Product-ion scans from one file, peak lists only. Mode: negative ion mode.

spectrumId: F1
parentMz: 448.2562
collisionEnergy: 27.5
61.9872   100%
59.0127   7%
END

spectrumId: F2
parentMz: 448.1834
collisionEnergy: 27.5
101.0235   2%
89.0233   4%
71.0127   4%
61.9872   100%
59.0126   23%
END

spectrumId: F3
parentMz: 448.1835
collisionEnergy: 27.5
388.2063   5%
287.0562   4%
269.0458   6%
259.0615   7%
167.0346   5%
125.0237   9%
89.0233   2%
71.0127   2%
61.9872   100%
59.0126   12%
END

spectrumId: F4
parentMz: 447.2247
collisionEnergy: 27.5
387.2031   6%
357.0621   9%
328.0543   3%
327.0515   30%
299.0567   5%
297.0410   4%
285.0412   6%
284.0334   3%
167.1073   22%
161.0451   7%
149.0966   11%
133.0287   5%
119.0343   4%
113.0236   7%
101.0235   16%
89.0234   8%
85.0284   3%
83.0127   6%
73.0283   17%
71.0127   17%
59.0126   100%
57.0334   5%
END

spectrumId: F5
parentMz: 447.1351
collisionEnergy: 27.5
447.1349   100%
431.1040   3%
205.1593   1%
179.0110   2%
158.9248   1%
149.0003   19%
96.9687   2%
78.9579   37%
62.9629   1%
59.0126   3%
END

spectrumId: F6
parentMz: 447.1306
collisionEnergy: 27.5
447.1293   18%
339.0723   15%
297.0612   12%
285.0772   8%
279.0518   8%
243.0662   67%
242.0588   100%
197.0605   9%
177.0188   12%
153.0188   19%
151.0030   76%
125.0236   97%
123.0080   13%
121.0287   9%
109.0287   9%
108.0209   18%
107.0129   36%
97.0285   47%
95.0128   8%
79.0176   8%
69.0334   73%
59.0126   38%
END

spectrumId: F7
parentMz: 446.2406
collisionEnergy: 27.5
152.9950   3%
99.0440   2%
87.0077   6%
78.9579   2%
61.9872   100%
59.0126   10%
END

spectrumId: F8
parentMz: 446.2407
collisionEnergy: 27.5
61.9872   100%
59.0126   7%
END

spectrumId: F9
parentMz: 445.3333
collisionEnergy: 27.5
445.3330   85%
430.3096   4%
427.3234   3%
295.2652   7%
150.0634   4%
149.0602   100%
136.0522   21%
121.0649   10%
71.0652   4%
59.0126   3%
END

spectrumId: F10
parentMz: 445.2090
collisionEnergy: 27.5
179.0558   18%
161.0453   5%
143.0347   3%
119.0342   9%
113.0236   8%
101.0235   9%
89.0234   25%
85.0285   3%
71.0127   17%
59.0127   100%
END

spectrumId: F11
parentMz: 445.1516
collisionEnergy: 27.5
445.1530   8%
401.2911   2%
343.1194   2%
302.1129   3%
301.1086   35%
284.1018   2%
283.0981   22%
179.0706   4%
162.0480   3%
161.0450   100%
147.0446   3%
137.0235   2%
135.0444   11%
121.0286   4%
109.0287   6%
101.0234   22%
99.0442   52%
59.0126   18%
57.0334   52%
END

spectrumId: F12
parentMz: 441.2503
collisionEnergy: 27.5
307.1922   5%
289.1819   3%
59.0126   100%
END

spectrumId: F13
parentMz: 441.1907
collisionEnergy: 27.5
441.1885   60%
336.1867   16%
315.7027   19%
314.8378   19%
153.0183   28%
152.0108   50%
109.0287   19%
108.0209   90%
89.0237   16%
86.9290   16%
71.0130   19%
69.8866   100%
59.0126   23%
END

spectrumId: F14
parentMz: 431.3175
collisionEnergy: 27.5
431.3184   100%
403.2860   3%
391.2875   1%
387.2881   2%
373.2764   1%
371.2607   1%
360.3001   2%
359.2963   19%
357.2802   5%
355.2652   2%
341.2491   3%
311.0549   2%
291.2340   3%
283.0616   1%
152.9951   3%
145.0284   1%
99.0441   2%
87.0442   1%
78.9580   2%
71.0491   13%
71.0127   1%
59.0127   6%
END

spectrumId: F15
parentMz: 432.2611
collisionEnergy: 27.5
338.2221   2%
153.9991   3%
152.9956   10%
78.9581   9%
61.9872   100%
61.0171   3%
60.0160   2%
59.0126   25%
END

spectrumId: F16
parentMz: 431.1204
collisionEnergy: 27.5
209.0818   2%
203.0553   2%
161.0448   6%
137.0602   2%
126.0269   3%
125.0237   100%
113.0235   2%
101.0235   17%
99.0442   52%
97.0285   14%
85.0284   2%
73.0283   2%
71.0127   6%
69.0334   3%
59.0126   23%
57.0334   75%
END

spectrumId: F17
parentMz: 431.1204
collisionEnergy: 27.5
243.0889   3%
203.0559   3%
161.0451   5%
126.0270   2%
125.0237   100%
113.0235   2%
101.0234   16%
99.0442   51%
97.0285   13%
71.0127   5%
59.0127   17%
57.0334   64%
END

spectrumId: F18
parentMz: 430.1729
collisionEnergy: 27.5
357.1349   8%
339.0883   2%
311.0569   5%
176.0474   5%
161.0239   6%
61.9872   100%
59.0126   12%
END

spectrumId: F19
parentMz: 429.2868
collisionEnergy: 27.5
59.0127   100%
END

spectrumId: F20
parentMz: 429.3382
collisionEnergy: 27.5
429.3383   100%
69.8356   1%
59.0127   1%
END

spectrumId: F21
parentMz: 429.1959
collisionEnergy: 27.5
429.1958   6%
172.9544   5%
116.9278   6%
116.9200   5%
115.9199   100%
100.9326   3%
99.9249   5%
END

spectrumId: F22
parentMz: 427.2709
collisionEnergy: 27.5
59.0127   100%
END

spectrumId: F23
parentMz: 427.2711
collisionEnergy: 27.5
293.2130   3%
59.0127   100%
END

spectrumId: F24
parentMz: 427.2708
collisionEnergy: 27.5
293.2124   4%
59.0126   100%
END

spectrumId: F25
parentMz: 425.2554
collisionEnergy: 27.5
291.1975   3%
59.0127   100%
END

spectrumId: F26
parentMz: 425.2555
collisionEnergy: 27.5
291.1963   4%
59.0126   100%
END

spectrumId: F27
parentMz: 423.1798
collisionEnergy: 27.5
423.1790   93%
405.2471   21%
165.0548   30%
163.0393   12%
150.0309   23%
135.0446   10%
125.0237   10%
119.0496   15%
119.0342   10%
115.0027   13%
113.0237   18%
106.8906   10%
101.0238   24%
99.0441   18%
92.9749   9%
89.0233   21%
87.0078   18%
75.0077   18%
71.0128   54%
61.9872   59%
59.0127   100%
57.0333   33%
END

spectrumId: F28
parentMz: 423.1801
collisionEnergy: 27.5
423.1822   76%
405.2491   31%
305.1146   44%
261.1239   10%
233.0929   10%
195.0659   21%
165.0546   22%
161.0453   10%
150.0319   21%
149.0237   10%
138.0554   100%
101.0237   11%
99.0447   10%
89.0234   13%
85.0283   12%
83.0128   14%
73.0284   11%
72.9919   14%
71.0127   25%
61.9872   12%
59.0127   57%
57.0332   15%
END

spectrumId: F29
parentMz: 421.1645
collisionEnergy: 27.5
421.1646   100%
406.2423   2%
374.9079   2%
259.0610   2%
161.0448   3%
154.0868   2%
137.0233   4%
119.0336   3%
113.0235   5%
101.0236   5%
93.0340   2%
89.0235   6%
87.0076   3%
85.0285   5%
72.9922   3%
71.0127   16%
61.9872   5%
59.0126   17%
57.0333   2%
END

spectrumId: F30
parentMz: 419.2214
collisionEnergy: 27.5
154.8246   27%
61.9871   50%
59.0125   100%
END

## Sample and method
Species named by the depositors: Ormosia hosiei
MS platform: Q Exactive
Dataset: Reference metabolome of Ormosia hosiei, several tissues, redundant spectra removed
